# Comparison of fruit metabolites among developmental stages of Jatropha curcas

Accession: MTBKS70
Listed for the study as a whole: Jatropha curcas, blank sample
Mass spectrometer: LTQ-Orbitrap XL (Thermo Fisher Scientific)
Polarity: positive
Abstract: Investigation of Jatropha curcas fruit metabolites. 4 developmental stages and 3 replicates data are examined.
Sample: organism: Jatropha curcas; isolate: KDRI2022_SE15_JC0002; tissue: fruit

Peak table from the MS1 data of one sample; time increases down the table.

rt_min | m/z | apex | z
14.20 | 245.061 | 7.8e4 | -
14.20 | 415.045 | 7.5e4 | -
14.20 | 982.453 | 7.4e4 | 2
14.20 | 274.176 | 7.1e4 | -
14.23 | 485.050 | 2.5e5 | -
14.23 | 683.103 | 1.9e5 | 1
14.23 | 260.160 | 1.7e5 | -
14.23 | 783.120 | 1.0e5 | -
14.23 | 439.045 | 1.0e5 | -
14.23 | 103.075 | 7.2e4 | -
14.26 | 609.066 | 4.1e5 | 1
14.26 | 288.192 | 1.1e5 | -
14.26 | 138.112 | 8.5e4 | -
14.29 | 290.171 | 2.6e5 | -
14.29 | 709.082 | 1.5e5 | -
14.29 | 320.134 | 9.2e4 | -
14.29 | 296.824 | 8.8e4 | -
14.32 | 535.030 | 4.7e5 | 1
14.32 | 317.182 | 3.9e5 | 1
14.32 | 171.029 | 2.4e5 | -
14.32 | 418.170 | 2.2e5 | 1
14.32 | 246.145 | 1.7e5 | -
14.32 | 173.076 | 1.6e5 | -
14.32 | 345.144 | 1.5e5 | -
14.32 | 182.081 | 1.4e5 | -
14.32 | 186.076 | 1.4e5 | -
14.32 | 705.051 | 1.2e5 | -
14.32 | 146.018 | 9.0e4 | -
14.32 | 334.197 | 8.0e4 | -
14.35 | 383.019 | 5.5e5 | 1
14.35 | 544.261 | 3.2e5 | 1
14.35 | 195.088 | 2.2e5 | -
14.35 | 348.176 | 2.1e5 | -
14.35 | 181.073 | 2.1e5 | -
14.35 | 367.150 | 1.8e5 | 1
14.35 | 504.171 | 1.8e5 | 1
14.35 | 365.008 | 1.6e5 | 1
14.35 | 307.001 | 1.5e5 | -
14.35 | 1123.678 | 1.5e5 | -
14.35 | 605.272 | 1.5e5 | 3
14.35 | 401.029 | 1.3e5 | -
14.35 | 545.072 | 1.2e5 | 1
14.35 | 141.959 | 1.1e5 | -
14.35 | 487.144 | 1.1e5 | 1
14.35 | 182.985 | 1.1e5 | -
14.35 | 416.250 | 1.1e5 | -
14.35 | 288.173 | 7.9e4 | -
14.35 | 304.187 | 7.8e4 | -
14.38 | 219.134 | 3.8e5 | 1
14.38 | 301.050 | 3.7e5 | 1
14.38 | 320.181 | 1.5e5 | -
14.38 | 469.134 | 1.2e5 | 1
14.38 | 359.229 | 1.2e5 | -
14.38 | 391.219 | 1.1e5 | -
14.38 | 300.289 | 7.7e4 | -
14.38 | 166.531 | 7.3e4 | -
14.38 | 375.187 | 6.8e4 | -
14.38 | 413.165 | 6.6e4 | -
14.42 | 275.832 | 1.4e5 | -
14.42 | 318.202 | 1.1e5 | -
14.45 | 607.018 | 2.9e5 | 1
14.45 | 362.192 | 2.3e5 | 1
14.45 | 465.102 | 2.0e5 | 1
14.45 | 159.065 | 1.5e5 | -
14.45 | 483.113 | 1.2e5 | -
14.45 | 202.107 | 1.0e5 | -
14.45 | 274.176 | 9.3e4 | -
14.45 | 304.150 | 6.6e4 | -
14.48 | 413.038 | 5.6e5 | 1
14.48 | 842.096 | 3.1e5 | -
14.48 | 333.081 | 2.5e5 | -
14.48 | 180.087 | 1.0e5 | -
14.48 | 260.043 | 8.7e4 | -
14.48 | 350.108 | 8.3e4 | -
14.48 | 435.020 | 6.6e4 | -
14.52 | 483.002 | 1.5e5 | -
14.52 | 478.023 | 1.3e5 | -
14.52 | 215.103 | 1.1e5 | -
14.52 | 1016.431 | 9.9e4 | 2
14.52 | 497.054 | 9.6e4 | -
14.52 | 492.012 | 8.8e4 | -
14.52 | 507.984 | 8.5e4 | -
14.52 | 127.050 | 6.3e4 | -
14.55 | 332.182 | 1.8e5 | 1
14.55 | 304.187 | 9.2e4 | -
14.58 | 120.081 | 6.5e5 | -
14.58 | 199.060 | 1.5e5 | -
14.58 | 757.197 | 1.3e5 | 1
14.58 | 181.049 | 1.0e5 | -
14.58 | 390.187 | 8.1e4 | -
14.58 | 867.213 | 6.4e4 | 1
14.58 | 578.117 | 6.4e4 | -
14.61 | 415.219 | 5.4e5 | 1
14.61 | 548.256 | 1.2e5 | -
14.61 | 180.136 | 7.9e4 | -
14.64 | 654.203 | 2.1e5 | 1
14.64 | 506.150 | 1.7e5 | -
14.64 | 246.145 | 1.5e5 | -
14.64 | 590.267 | 1.1e5 | -
14.64 | 319.102 | 9.5e4 | -
